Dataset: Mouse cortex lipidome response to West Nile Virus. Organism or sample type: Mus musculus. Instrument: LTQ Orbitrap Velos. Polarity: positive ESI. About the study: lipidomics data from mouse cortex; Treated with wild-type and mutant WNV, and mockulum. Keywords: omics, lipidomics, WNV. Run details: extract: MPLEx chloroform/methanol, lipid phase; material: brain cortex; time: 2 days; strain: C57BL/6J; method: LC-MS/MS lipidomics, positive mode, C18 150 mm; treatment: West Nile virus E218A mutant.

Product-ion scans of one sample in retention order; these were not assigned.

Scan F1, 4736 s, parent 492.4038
Masse 270.1594 Int. 6
Masse 432.4239 Int. 7
Masse 433.3454 Int. 5
Masse 447.3403 Int. 100
Masse 457.2917 Int. 5
Masse 474.4945 Int. 20
Masse 475.3796 Int. 18

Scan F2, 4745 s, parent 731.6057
Masse 183.9627 Int. 100
Masse 340.3369 Int. 6
Masse 392.3352 Int. 12
Masse 393.2443 Int. 14
Masse 713.5000 Int. 33
Masse 714.6046 Int. 4

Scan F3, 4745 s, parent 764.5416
Masse 95.0855 Int. 6
Masse 102.1277 Int. 5
Masse 109.1010 Int. 5
Masse 119.0855 Int. 5
Masse 131.0853 Int. 4
Masse 184.0731 Int. 100
Masse 185.0767 Int. 25
Masse 186.0777 Int. 11
Masse 313.2732 Int. 7
Masse 623.5016 Int. 49

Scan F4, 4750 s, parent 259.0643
Masse 157.0759 Int. 18
Masse 175.0624 Int. 19
Masse 199.0764 Int. 37
Masse 213.0751 Int. 57
Masse 215.1359 Int. 34
Masse 217.0109 Int. 59
Masse 231.1363 Int. 20
Masse 240.2315 Int. 19
Masse 241.1753 Int. 100
Masse 242.0641 Int. 27

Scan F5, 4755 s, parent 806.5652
Masse 184.0028 Int. 100
Masse 623.6388 Int. 7
Masse 665.6349 Int. 13
Masse 719.4463 Int. 6
Masse 746.7213 Int. 11
Masse 747.5551 Int. 31
Masse 763.0780 Int. 6
Masse 763.7185 Int. 14
Masse 788.5580 Int. 11
Masse 789.4097 Int. 10

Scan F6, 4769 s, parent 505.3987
Masse 417.4098 Int. 11
Masse 421.4053 Int. 10
Masse 443.4310 Int. 12
Masse 445.2991 Int. 31
Masse 447.0535 Int. 22
Masse 459.4237 Int. 18
Masse 469.5278 Int. 14
Masse 478.4033 Int. 20
Masse 487.4978 Int. 100
Masse 488.3829 Int. 31

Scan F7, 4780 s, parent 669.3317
Masse 283.3110 Int. 100
Masse 311.3325 Int. 61
Masse 413.3968 Int. 29
Masse 481.5727 Int. 29
Masse 609.7122 Int. 29
Masse 611.1497 Int. 25
Masse 650.7108 Int. 61
Masse 651.4957 Int. 44
Masse 652.3052 Int. 28
Masse 660.5785 Int. 28

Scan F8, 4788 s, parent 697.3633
Masse 305.3600 Int. 5
Masse 311.3357 Int. 38
Masse 323.3391 Int. 13
Masse 465.3073 Int. 6
Masse 573.8716 Int. 25
Masse 577.6492 Int. 7
Masse 599.5269 Int. 100
Masse 637.5426 Int. 6
Masse 678.6999 Int. 14
Masse 680.0671 Int. 31

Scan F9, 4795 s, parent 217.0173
Masse 129.0511 Int. 20
Masse 155.1618 Int. 31
Masse 157.0741 Int. 100
Masse 158.0414 Int. 14
Masse 171.1153 Int. 14
Masse 173.1140 Int. 84
Masse 175.0200 Int. 18
Masse 182.0530 Int. 21
Masse 189.0865 Int. 33
Masse 199.1619 Int. 93

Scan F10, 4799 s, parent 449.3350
Masse 141.0442 Int. 13
Masse 142.1840 Int. 14
Masse 290.2028 Int. 20
Masse 291.2293 Int. 23
Masse 309.2354 Int. 16
Masse 389.3621 Int. 28
Masse 403.3113 Int. 15
Masse 413.4248 Int. 13
Masse 431.3818 Int. 100
Masse 432.4511 Int. 15

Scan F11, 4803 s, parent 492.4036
Masse 270.2189 Int. 10
Masse 388.3755 Int. 6
Masse 432.4140 Int. 8
Masse 433.3610 Int. 10
Masse 447.3412 Int. 100
Masse 457.3892 Int. 5
Masse 474.3245 Int. 42
Masse 475.4543 Int. 19
Masse 483.9394 Int. 9
Masse 492.4081 Int. 40

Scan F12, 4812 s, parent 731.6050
Masse 183.9763 Int. 100
Masse 365.2900 Int. 6
Masse 392.3418 Int. 17
Masse 393.3264 Int. 10
Masse 671.4435 Int. 9
Masse 673.6018 Int. 5
Masse 713.6342 Int. 40

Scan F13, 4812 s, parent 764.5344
Masse 102.1277 Int. 7
Masse 117.0696 Int. 4
Masse 184.0731 Int. 100
Masse 185.0765 Int. 25
Masse 186.0775 Int. 11
Masse 313.2739 Int. 5
Masse 623.5020 Int. 85

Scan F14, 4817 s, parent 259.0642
Masse 90.1226 Int. 18
Masse 175.1700 Int. 22
Masse 199.0475 Int. 32
Masse 203.1982 Int. 25
Masse 213.2049 Int. 37
Masse 217.1277 Int. 42
Masse 231.2115 Int. 22
Masse 240.2527 Int. 26
Masse 241.1848 Int. 100
Masse 242.1056 Int. 18

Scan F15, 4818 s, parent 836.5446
Masse 183.9225 Int. 12
Masse 487.2053 Int. 9
Masse 508.2186 Int. 10
Masse 530.2901 Int. 9
Masse 552.3210 Int. 34
Masse 651.5744 Int. 100
Masse 749.5895 Int. 12
Masse 776.8092 Int. 11
Masse 777.6149 Int. 28
Masse 793.5037 Int. 13

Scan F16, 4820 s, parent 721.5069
Masse 184.1301 Int. 51
Masse 437.2511 Int. 39
Masse 437.9349 Int. 47
Masse 580.7208 Int. 68
Masse 623.5926 Int. 89
Masse 661.4833 Int. 100
Masse 685.4697 Int. 36
Masse 692.8981 Int. 37
Masse 703.0878 Int. 80
Masse 704.2510 Int. 74

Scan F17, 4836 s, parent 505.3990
Masse 417.2427 Int. 15
Masse 431.4302 Int. 8
Masse 444.7105 Int. 9
Masse 445.4793 Int. 21
Masse 446.7887 Int. 9
Masse 447.5045 Int. 9
Masse 469.2243 Int. 8
Masse 487.3728 Int. 100
Masse 488.3058 Int. 15
Masse 496.7784 Int. 9

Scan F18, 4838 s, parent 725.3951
Masse 351.3905 Int. 14
Masse 364.2339 Int. 19
Masse 605.6353 Int. 18
Masse 626.6345 Int. 9
Masse 627.5389 Int. 100
Masse 666.5133 Int. 8
Masse 681.5286 Int. 44
Masse 682.5272 Int. 14
Masse 706.7137 Int. 16
Masse 707.6182 Int. 18

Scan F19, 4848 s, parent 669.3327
Masse 283.2541 Int. 88
Masse 295.3336 Int. 74
Masse 312.3164 Int. 55
Masse 550.8445 Int. 43
Masse 570.4372 Int. 46
Masse 608.9499 Int. 35
Masse 609.9210 Int. 38
Masse 611.0175 Int. 47
Masse 651.5959 Int. 100
Masse 652.4102 Int. 71

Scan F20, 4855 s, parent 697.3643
Masse 311.2905 Int. 30
Masse 323.2970 Int. 18
Masse 573.6112 Int. 16
Masse 577.5608 Int. 8
Masse 599.5866 Int. 100
Masse 612.1415 Int. 8
Masse 637.4520 Int. 9
Masse 678.6763 Int. 10
Masse 679.6978 Int. 12
Masse 680.5371 Int. 11

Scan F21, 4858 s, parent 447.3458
Masse 85.0472 Int. 17
Masse 99.1186 Int. 15
Masse 141.1779 Int. 62
Masse 148.9646 Int. 7
Masse 289.0499 Int. 100
Masse 307.1277 Int. 29
Masse 429.3481 Int. 9

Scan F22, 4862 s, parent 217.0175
Masse 155.0374 Int. 66
Masse 157.1394 Int. 82
Masse 158.0616 Int. 12
Masse 159.0040 Int. 11
Masse 171.2107 Int. 9
Masse 173.0466 Int. 58
Masse 174.9590 Int. 8
Masse 199.1679 Int. 100
Masse 200.1017 Int. 28
Masse 200.9102 Int. 9

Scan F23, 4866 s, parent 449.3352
Masse 141.0863 Int. 14
Masse 142.1360 Int. 15
Masse 143.1575 Int. 14
Masse 290.2238 Int. 22
Masse 291.1633 Int. 28
Masse 364.1299 Int. 13
Masse 389.3348 Int. 25
Masse 391.2433 Int. 15
Masse 431.3518 Int. 100
Masse 432.3096 Int. 19

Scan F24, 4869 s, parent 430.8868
Masse 208.8642 Int. 11
Masse 210.8449 Int. 7
Masse 311.2504 Int. 5
Masse 318.8850 Int. 49
Masse 320.8971 Int. 100
Masse 413.3586 Int. 5

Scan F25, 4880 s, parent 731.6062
Masse 184.0229 Int. 100
Masse 339.2997 Int. 6
Masse 365.2024 Int. 4
Masse 392.3239 Int. 10
Masse 393.3759 Int. 6
Masse 671.6050 Int. 8
Masse 712.8124 Int. 8
Masse 713.7778 Int. 36
Masse 714.7010 Int. 6

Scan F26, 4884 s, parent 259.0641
Masse 157.1273 Int. 14
Masse 163.2005 Int. 13
Masse 175.1168 Int. 15
Masse 198.9560 Int. 20
Masse 213.2160 Int. 62
Masse 217.0274 Int. 23
Masse 230.2654 Int. 12
Masse 231.2555 Int. 19
Masse 241.1208 Int. 100
Masse 242.1992 Int. 32

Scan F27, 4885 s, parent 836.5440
Masse 183.9406 Int. 11
Masse 508.3683 Int. 16
Masse 552.2103 Int. 40
Masse 553.3390 Int. 12
Masse 651.5546 Int. 100
Masse 691.4764 Int. 9
Masse 738.6836 Int. 10
Masse 749.4641 Int. 13
Masse 777.5862 Int. 18
Masse 793.4844 Int. 7

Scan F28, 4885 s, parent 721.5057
Masse 156.8066 Int. 4
Masse 184.0732 Int. 100
Masse 185.0471 Int. 4
Masse 185.0768 Int. 11
Masse 201.1949 Int. 4
Masse 337.0702 Int. 4

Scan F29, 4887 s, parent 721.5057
Masse 184.0316 Int. 20
Masse 451.4746 Int. 17
Masse 545.4124 Int. 17
Masse 623.5432 Int. 100
Masse 661.5303 Int. 52
Masse 663.5343 Int. 16
Masse 678.6960 Int. 25
Masse 679.7581 Int. 17
Masse 703.2596 Int. 42
Masse 704.2350 Int. 67

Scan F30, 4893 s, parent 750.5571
Masse 361.3537 Int. 21
Masse 364.3562 Int. 45
Masse 365.2542 Int. 33
Masse 366.2758 Int. 30
Masse 387.3586 Int. 22
Masse 390.2653 Int. 80
Masse 609.6552 Int. 100
Masse 707.6035 Int. 68
Masse 732.6464 Int. 39
Masse 750.5602 Int. 65
